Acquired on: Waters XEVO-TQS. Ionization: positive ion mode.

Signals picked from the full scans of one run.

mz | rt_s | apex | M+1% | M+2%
832.690 | 384 | 2.6e7 | - | -
832.946 | 385 | 2.6e7 | - | -
515.850 | 387 | 2.7e7 | - | -
760.299 | 389 | 2.5e7 | - | -
239.946 | 391 | 2.6e7 | - | -
459.775 | 393 | 2.5e7 | - | -
832.754 | 395 | 2.8e7 | - | -
752.298 | 395 | 2.7e7 | - | -
832.818 | 399 | 2.7e7 | - | -
535.949 | 399 | 2.7e7 | - | -
832.946 | 401 | 2.5e7 | - | -
409.461 | 402 | 3.2e7 | - | -
408.629 | 402 | 2.6e7 | - | -
240.138 | 403 | 2.8e7 | - | -
240.266 | 403 | 2.6e7 | - | -
832.690 | 407 | 2.7e7 | - | -
694.500 | 408 | 2.9e7 | - | -
692.259 | 408 | 2.5e7 | - | -
831.538 | 408 | 2.5e7 | - | -
536.013 | 410 | 2.6e7 | - | -
752.234 | 411 | 3.1e7 | - | -
832.754 | 412 | 2.7e7 | - | -
609.369 | 412 | 2.4e7 | - | -
832.242 | 413 | 2.8e7 | - | -
240.266 | 413 | 2.8e7 | - | -
832.434 | 413 | 2.6e7 | - | -
832.946 | 413 | 2.6e7 | - | -
833.010 | 413 | 2.5e7 | - | -
240.330 | 417 | 3.0e7 | - | -
686.435 | 417 | 2.9e7 | - | -
760.235 | 419 | 2.6e7 | - | -
240.010 | 419 | 2.6e7 | - | -
240.138 | 421 | 2.8e7 | - | -
240.074 | 423 | 2.8e7 | - | -
686.371 | 425 | 3.0e7 | - | -
832.626 | 428 | 2.8e7 | - | -
535.949 | 428 | 2.6e7 | - | -
832.306 | 428 | 2.5e7 | - | -
609.369 | 431 | 2.6e7 | - | -
832.882 | 432 | 2.7e7 | - | -
832.370 | 432 | 2.7e7 | - | -
752.298 | 434 | 2.8e7 | - | -
760.299 | 434 | 2.6e7 | - | -
694.500 | 435 | 3.1e7 | - | -
832.690 | 441 | 2.7e7 | - | -
686.499 | 442 | 2.3e7 | - | -
832.370 | 443 | 2.8e7 | - | -
832.562 | 443 | 2.7e7 | - | -
536.077 | 443 | 2.6e7 | - | -
832.242 | 443 | 2.5e7 | - | -
832.498 | 444 | 2.6e7 | - | -
327.330 | 445 | 2.7e7 | - | -
709.221 | 448 | 3.3e7 | - | -
832.754 | 448 | 2.4e7 | - | -
612.313 | 451 | 2.8e7 | - | -
832.882 | 451 | 2.7e7 | - | -
833.074 | 456 | 2.4e7 | - | -
240.266 | 457 | 2.8e7 | - | -
832.562 | 457 | 2.5e7 | - | -
459.775 | 457 | 2.4e7 | - | -
752.298 | 458 | 2.9e7 | - | -
832.946 | 458 | 2.8e7 | - | -
760.299 | 460 | 2.6e7 | - | -
833.010 | 460 | 2.5e7 | - | -
535.949 | 461 | 2.7e7 | - | -
609.369 | 461 | 2.6e7 | - | -
831.538 | 461 | 2.5e7 | - | -
612.313 | 463 | 2.8e7 | - | -
832.626 | 465 | 2.5e7 | - | -
692.259 | 466 | 2.7e7 | - | -
487.749 | 469 | 2.4e7 | - | -
240.138 | 471 | 2.6e7 | - | -
734.248 | 474 | 3.1e7 | - | -
536.013 | 476 | 2.5e7 | - | -
832.498 | 477 | 2.7e7 | - | -
535.821 | 477 | 2.7e7 | - | -
752.298 | 480 | 2.7e7 | - | -
832.242 | 480 | 2.7e7 | - | -
760.235 | 481 | 2.7e7 | - | -
240.074 | 487 | 2.8e7 | - | -
240.330 | 487 | 2.5e7 | - | -
240.138 | 490 | 2.9e7 | - | -
459.775 | 491 | 2.6e7 | - | -
536.013 | 495 | 2.5e7 | - | -
760.235 | 498 | 2.9e7 | - | -
327.330 | 499 | 2.9e7 | - | -
832.626 | 499 | 2.8e7 | - | -
832.498 | 499 | 2.6e7 | - | -
832.946 | 500 | 2.8e7 | - | -
832.754 | 500 | 2.7e7 | - | -
409.461 | 501 | 3.1e7 | - | -
832.242 | 501 | 2.7e7 | - | -
240.266 | 503 | 2.8e7 | - | -
240.138 | 503 | 2.6e7 | - | -
832.306 | 504 | 2.7e7 | - | -
331.555 | 505 | 4.4e7 | - | -
833.010 | 505 | 2.6e7 | - | -
326.433 | 506 | 2.8e7 | - | -
612.313 | 506 | 2.6e7 | - | -
535.885 | 507 | 2.6e7 | - | -
832.818 | 509 | 2.7e7 | - | -
535.821 | 509 | 2.7e7 | - | -
752.298 | 511 | 2.6e7 | - | -
362.666 | 512 | 2.9e7 | - | -
832.370 | 512 | 2.7e7 | - | -
240.074 | 512 | 2.6e7 | - | -
686.499 | 513 | 2.4e7 | - | -
734.248 | 515 | 3.2e7 | - | -
240.330 | 516 | 2.9e7 | - | -
832.882 | 520 | 2.9e7 | - | -
515.850 | 525 | 2.7e7 | - | -
752.298 | 532 | 2.5e7 | - | -
240.266 | 537 | 2.8e7 | - | -
327.330 | 541 | 2.7e7 | - | -
331.555 | 543 | 3.6e7 | - | -
240.202 | 546 | 2.7e7 | - | -
833.010 | 546 | 2.6e7 | - | -
832.242 | 547 | 3.1e7 | - | -
240.074 | 547 | 3.0e7 | - | -
240.138 | 547 | 2.7e7 | - | -
535.949 | 547 | 2.6e7 | - | -
832.562 | 549 | 2.6e7 | - | -
760.299 | 550 | 2.6e7 | - | -
240.010 | 550 | 2.5e7 | - | -
832.882 | 552 | 3.0e7 | - | -
362.666 | 554 | 2.8e7 | - | -
686.499 | 555 | 2.5e7 | - | -
832.370 | 556 | 2.8e7 | - | -
832.690 | 557 | 2.8e7 | - | -
515.850 | 564 | 2.7e7 | - | -
831.538 | 565 | 3.0e7 | - | -
240.138 | 572 | 3.0e7 | - | -
240.394 | 572 | 2.6e7 | - | -
240.266 | 572 | 2.6e7 | - | -
240.010 | 573 | 2.6e7 | - | -
714.854 | 574 | 2.5e7 | - | -
609.369 | 576 | 2.9e7 | - | -
240.330 | 577 | 2.6e7 | - | -
536.077 | 578 | 2.5e7 | - | -
240.074 | 580 | 2.7e7 | - | -
833.010 | 585 | 2.7e7 | - | -
760.363 | 586 | 2.4e7 | - | -
832.690 | 587 | 2.7e7 | - | -
240.330 | 587 | 2.6e7 | - | -
240.266 | 587 | 2.5e7 | - | -
832.498 | 589 | 2.7e7 | - | -
752.298 | 592 | 2.7e7 | - | -
